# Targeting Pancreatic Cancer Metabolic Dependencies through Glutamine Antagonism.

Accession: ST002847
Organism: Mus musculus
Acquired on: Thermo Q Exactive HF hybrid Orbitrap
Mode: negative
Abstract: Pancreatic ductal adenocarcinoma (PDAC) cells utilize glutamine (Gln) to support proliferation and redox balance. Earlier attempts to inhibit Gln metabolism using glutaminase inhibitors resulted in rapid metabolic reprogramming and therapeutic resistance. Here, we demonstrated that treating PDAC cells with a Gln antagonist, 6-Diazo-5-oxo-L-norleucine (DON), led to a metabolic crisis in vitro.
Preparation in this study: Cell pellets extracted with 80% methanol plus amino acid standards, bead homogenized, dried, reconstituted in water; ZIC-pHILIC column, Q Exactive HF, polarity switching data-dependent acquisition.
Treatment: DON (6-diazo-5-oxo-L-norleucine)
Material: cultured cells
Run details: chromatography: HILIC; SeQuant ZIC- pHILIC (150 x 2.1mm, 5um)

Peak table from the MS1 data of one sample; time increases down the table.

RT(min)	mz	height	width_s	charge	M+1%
2.67	255.085	3.6e4	20	-	-
2.67	323.258	3.4e4	16	-	-
2.67	223.133	3.3e4	21	-	-
2.67	87.329	3.0e4	20	-	-
2.71	121.997	1.6e5	19	-	-
2.71	494.251	1.5e5	25	-	-
2.71	209.154	1.3e5	14	-	-
2.71	463.301	1.2e5	28	-	-
2.71	319.154	1.1e5	14	-	-
2.71	91.039	1.1e5	13	-	-
2.71	197.154	9.5e4	11	-	-
2.71	122.026	9.0e4	25	-	-
2.71	109.039	9.0e4	23	-	-
2.71	279.196	8.7e4	14	-	-
2.71	321.170	7.6e4	18	-	-
2.71	583.323	7.6e4	30	-	-
2.71	315.189	7.3e4	35	-	-
2.71	152.994	6.4e4	23	-	-
2.71	207.138	6.3e4	7	-	-
2.71	239.128	5.7e4	14	-	-
2.71	235.169	5.3e4	22	-	-
2.71	215.164	4.7e4	21	-	-
2.71	78.099	4.7e4	38	-	-
2.71	315.253	4.4e4	14	-	-
2.71	78.084	3.8e4	30	-	-
2.71	279.813	3.6e4	15	-	-
2.71	257.139	3.1e4	10	-	-
2.71	195.138	2.8e4	9	-	-
2.74	220.083	1.8e5	35	-	-
2.74	295.154	1.4e5	13	-	-
2.74	622.306	1.2e5	28	-	-
2.74	185.154	1.1e5	16	-	-
2.74	307.155	7.9e4	14	-	-
2.74	383.951	6.6e4	12	-	-
2.74	436.254	6.1e4	31	-	-
2.74	139.006	5.0e4	35	-	-
2.74	297.170	4.5e4	13	-	-
2.74	267.159	3.2e4	15	-	-
2.76	122.043	1.7e5	8	-	-
2.76	78.082	1.7e5	8	-	-
2.76	121.998	1.7e5	14	-	-
2.76	496.267	1.1e5	24	-	-
2.76	465.317	8.3e4	39	-	-
2.76	585.359	6.8e4	39	-	-
2.76	122.065	6.2e4	19	-	-
2.76	610.370	5.4e4	32	-	-
2.76	585.339	5.0e4	24	-	-
2.76	536.297	4.5e4	21	-	-
2.76	305.139	4.5e4	13	-	-
2.76	311.222	4.4e4	21	-	-
2.76	121.976	4.3e4	13	-	-
2.76	558.330	4.0e4	17	-	-
2.76	78.085	4.0e4	14	-	-
2.79	293.265	1.7e5	16	-	-
2.79	78.093	1.3e5	18	-	-
2.79	488.081	1.1e5	23	-	-
2.79	78.105	1.0e5	27	-	-
2.79	325.165	6.2e4	12	-	-
2.79	78.958	5.8e4	46	-	-
2.79	121.975	5.4e4	23	-	-
2.79	252.100	5.1e4	13	-	-
2.79	281.175	3.9e4	21	-	-
2.79	112.984	3.4e4	9	-	-
2.79	365.117	3.4e4	10	-	-
2.82	122.019	1.9e5	8	-	-
2.82	329.190	1.9e5	18	1	22
2.82	116.927	1.7e5	9	-	-
2.82	215.970	1.5e5	13	-	-
2.82	125.899	8.9e4	12	-	-
2.82	331.141	5.8e4	24	-	-
2.82	381.953	5.2e4	13	-	-
2.82	238.073	5.0e4	9	-	-
2.82	213.149	4.9e4	12	-	-
2.82	291.123	4.8e4	10	-	-
2.82	93.018	4.7e4	24	-	-
2.82	494.324	4.5e4	29	-	-
2.82	207.138	3.6e4	9	-	-
2.82	464.366	3.3e4	16	-	-
2.82	71.013	3.3e4	30	-	-
2.84	568.360	1.3e5	40	1	31
2.84	270.116	8.3e4	10	-	-
2.84	187.133	7.6e4	10	-	-
2.84	439.301	5.2e4	30	-	-
2.84	225.076	4.9e4	10	-	-
2.84	453.280	4.7e4	26	-	-
2.84	863.561	4.5e4	16	-	-
2.84	540.329	3.9e4	29	-	-
2.84	520.267	3.0e4	14	-	-
2.87	122.000	1.2e5	12	-	-
2.87	78.082	8.8e4	9	-	-
2.87	249.031	7.9e4	10	-	-
2.87	595.287	7.8e4	24	-	-
2.87	421.271	6.3e4	35	-	-
2.87	274.124	5.9e4	11	-	-
2.87	570.375	5.0e4	28	-	-
2.87	351.217	4.7e4	10	-	-
2.87	277.108	4.2e4	9	-	-
2.87	155.106	2.9e4	18	-	-
2.89	122.021	1.5e5	14	-	-
2.89	122.044	1.3e5	14	-	-
2.89	333.197	1.0e5	14	-	-
2.89	78.105	9.5e4	13	-	-
2.89	466.329	7.0e4	40	-	-
2.89	173.117	5.4e4	9	-	-
2.89	555.311	4.1e4	23	-	-
2.89	78.116	3.9e4	11	-	-
2.89	196.024	3.9e4	12	-	-
2.89	806.552	3.6e4	19	-	-
2.89	476.277	3.3e4	24	-	-
2.89	497.270	2.7e4	11	-	-
2.91	395.255	8.2e4	35	1	22
2.91	163.112	5.5e4	19	-	-
2.91	157.159	5.4e4	9	-	-
2.91	495.255	2.8e4	20	-	-
2.93	452.277	1.9e5	35	-	-
2.93	500.277	1.3e5	34	1	30
2.93	173.024	8.2e4	9	-	-
2.93	407.219	8.0e4	32	-	-
2.93	329.232	4.8e4	17	-	-
2.93	226.180	4.8e4	23	-	-
2.93	267.269	3.1e4	14	-	-
2.93	469.292	3.0e4	28	-	-
2.93	659.500	2.9e4	21	-	-
2.93	758.567	2.6e4	9	-	-
2.96	554.308	1.5e5	34	-	-
2.96	528.293	7.0e4	27	-	-
2.96	167.036	2.8e4	15	-	-
2.98	450.261	8.3e4	29	-	-
2.98	78.104	7.1e4	13	-	-
2.98	354.236	3.3e4	13	-	-
2.98	270.025	3.1e4	10	-	-
3.00	263.091	3.7e4	13	-	-
3.00	201.113	3.1e4	28	-	-
3.02	141.091	2.8e4	19	-	-
3.02	239.633	2.6e4	15	-	-
3.05	353.232	1.5e5	14	-	-
3.05	89.042	9.4e4	15	-	-
3.05	109.040	6.2e4	6	-	-
3.05	138.018	3.8e4	11	-	-
3.05	185.117	2.9e4	23	-	-
3.08	255.305	9.1e4	11	-	-
3.08	381.203	5.9e4	49	-	-
3.10	281.332	8.2e4	9	-	-
3.10	122.018	7.4e4	6	-	-
3.10	283.348	5.5e4	9	-	-
3.10	321.190	3.3e4	11	-	-
3.10	179.034	2.8e4	9	-	-
3.10	258.170	2.6e4	8	-	-
3.13	238.108	7.1e4	123	-	-
3.13	134.893	3.3e4	7	-	-
3.15	169.097	5.8e4	24	-	-
3.15	237.113	3.6e4	11	-	-
3.15	170.985	3.2e4	9	-	-
3.17	171.102	7.0e4	12	-	-
3.19	122.044	3.9e4	21	-	-
3.19	94.996	3.5e4	36	-	-
3.21	165.018	3.9e4	10	-	-
3.21	243.171	3.4e4	10	-	-
3.23	132.055	1.0e5	6	-	-
3.23	228.160	5.9e4	7	-	-
3.23	83.024	4.8e4	5	-	-
3.23	145.086	4.0e4	10	-	-
3.27	185.027	1.1e5	9	-	-
3.27	171.102	9.7e4	15	-	-
3.27	263.149	5.7e4	8	-	-
3.29	185.027	8.8e4	12	-	-
3.29	281.175	8.0e4	7	-	-
3.29	199.097	6.7e4	7	-	-
3.29	207.011	5.0e4	7	-	-
3.29	214.144	4.9e4	5	-	-
3.29	182.045	4.7e4	7	-	-
3.29	187.097	4.7e4	7	-	-
3.29	183.102	3.8e4	8	-	-
3.29	227.092	3.1e4	9	-	-
3.29	215.092	3.0e4	15	-	-
3.29	189.113	2.9e4	10	-	-
3.29	341.159	2.9e4	5	-	-
3.29	173.117	2.8e4	13	-	-
3.29	165.054	2.6e4	8	-	-
3.31	155.070	1.8e5	9	-	-
3.31	202.108	8.4e4	7	-	-
3.31	236.092	7.1e4	5	-	-
3.31	157.086	6.5e4	8	-	-
3.31	122.017	5.7e4	12	-	-
3.31	91.005	5.3e4	41	-	-
3.31	400.093	4.4e4	7	-	-
3.31	229.155	4.2e4	5	-	-
3.31	241.144	4.0e4	8	-	-
3.31	170.996	3.9e4	12	-	-
3.31	78.079	3.8e4	9	-	-
3.31	325.165	3.2e4	7	-	-
3.31	217.107	3.0e4	8	-	-
3.31	337.905	3.0e4	9	-	-
3.31	139.006	2.8e4	11	-	-
3.34	277.122	3.4e4	15	-	-
3.34	339.077	2.7e4	10	-	-
3.36	93.018	4.5e4	13	-	-
3.36	78.103	3.5e4	10	-	-
3.40	140.070	3.6e4	52	-	-
3.45	116.927	1.2e5	12	-	-
